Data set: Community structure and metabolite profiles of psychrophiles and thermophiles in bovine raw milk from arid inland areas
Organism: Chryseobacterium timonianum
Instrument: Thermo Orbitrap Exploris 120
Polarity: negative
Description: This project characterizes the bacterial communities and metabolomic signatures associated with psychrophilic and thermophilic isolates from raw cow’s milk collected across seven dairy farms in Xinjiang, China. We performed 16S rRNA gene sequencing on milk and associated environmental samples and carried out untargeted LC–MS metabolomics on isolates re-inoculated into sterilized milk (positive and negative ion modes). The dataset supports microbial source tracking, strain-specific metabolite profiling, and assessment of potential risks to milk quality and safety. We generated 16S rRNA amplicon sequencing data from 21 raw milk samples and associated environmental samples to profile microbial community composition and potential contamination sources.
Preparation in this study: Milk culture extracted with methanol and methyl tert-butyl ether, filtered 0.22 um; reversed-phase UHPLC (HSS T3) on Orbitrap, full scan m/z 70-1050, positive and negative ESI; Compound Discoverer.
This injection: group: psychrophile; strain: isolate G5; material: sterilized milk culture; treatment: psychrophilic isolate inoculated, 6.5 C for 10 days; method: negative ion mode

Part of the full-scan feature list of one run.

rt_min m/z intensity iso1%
5.05 274.969 1.5e4 -
5.05 257.049 1.2e4 -
5.06 385.036 3.6e4 34
5.06 194.917 3.3e4 -
5.06 164.036 1.7e4 -
5.06 337.016 1.4e4 -
5.07 130.088 9.3e4 -
5.07 315.894 7.7e4 -
5.07 382.133 6.2e4 19
5.07 180.989 1.3e4 -
5.07 161.036 1.2e4 -
5.07 356.172 1.2e4 -
5.07 281.176 4.5e4 21
5.07 257.035 4.1e4 -
5.07 341.179 3.8e4 -
5.07 276.932 2.3e4 -
5.08 315.040 2.4e4 -
5.08 249.150 1.2e5 20
5.08 657.152 4.2e4 25
5.08 355.195 4.0e4 -
5.08 253.093 1.7e4 -
5.09 377.070 1.2e4 -
5.09 263.166 7.1e4 23
5.09 609.134 5.1e4 -
5.09 709.058 1.5e4 -
5.09 319.192 1.3e4 -
5.10 129.056 1.1e5 -
5.10 260.012 2.0e4 -
5.10 166.051 1.3e4 -
5.10 877.372 5.7e4 43
5.10 209.934 1.2e4 -
5.11 157.087 1.3e4 -
5.11 243.197 2.7e4 -
5.11 296.830 1.8e4 -
5.11 211.098 1.2e4 -
5.12 336.899 1.4e4 -
5.12 197.022 1.2e4 -
5.12 312.095 1.2e4 -
5.12 399.051 9.4e4 33
5.12 118.927 7.1e4 -
5.12 347.990 6.2e4 -
5.12 114.020 1.2e4 -
5.13 843.160 3.3e4 -
5.13 634.111 2.4e4 -
5.13 478.959 2.2e4 -
5.13 505.057 1.6e4 -
5.13 419.190 1.5e4 -
5.13 126.031 1.4e4 -
5.13 571.114 6.0e4 24
5.13 671.040 4.0e4 43
5.13 301.202 1.8e4 -
5.13 341.109 1.6e4 -
5.13 239.913 1.5e4 -
5.13 231.004 1.4e4 -
5.13 715.313 1.3e4 -
5.13 214.833 1.2e4 -
5.14 166.999 1.8e4 -
5.14 218.094 1.6e4 -
5.14 398.077 1.3e4 -
5.14 350.968 1.3e4 -
5.14 578.051 1.2e4 -
5.15 340.958 2.2e4 -
5.15 155.994 1.9e4 -
5.15 139.999 1.2e4 -
5.15 312.909 1.2e4 -
5.15 102.957 1.2e4 -
5.15 259.166 4.2e4 -
5.15 283.138 2.9e4 -
5.15 194.917 2.6e4 -
5.15 353.179 1.8e4 -
5.15 277.181 1.3e4 -
5.15 304.914 1.3e4 -
5.15 183.989 1.2e4 -
5.16 181.014 2.2e4 -
5.16 139.004 1.4e4 -
5.16 168.139 2.0e4 -
5.16 301.239 1.3e4 -
5.16 201.113 1.3e4 -
5.16 212.835 1.2e4 -
5.17 317.140 4.2e4 -
5.17 554.998 2.8e4 45
5.17 341.179 2.6e4 -
5.17 291.110 1.7e4 -
5.17 450.995 1.3e4 -
5.17 260.997 1.2e4 -
5.17 371.056 1.8e4 -
5.17 277.060 1.4e4 -
5.17 295.138 1.3e4 -
5.18 223.029 2.4e4 -
5.18 200.986 1.8e4 -
5.18 757.181 1.7e4 -
5.18 185.009 1.2e4 -
5.18 311.223 1.7e5 22
5.18 385.132 3.9e4 31
5.18 845.676 1.2e4 -
5.19 427.047 3.9e4 -
5.19 180.030 2.1e4 -
5.19 411.148 2.0e4 -
5.19 313.145 1.6e4 -
5.19 863.365 1.6e4 -
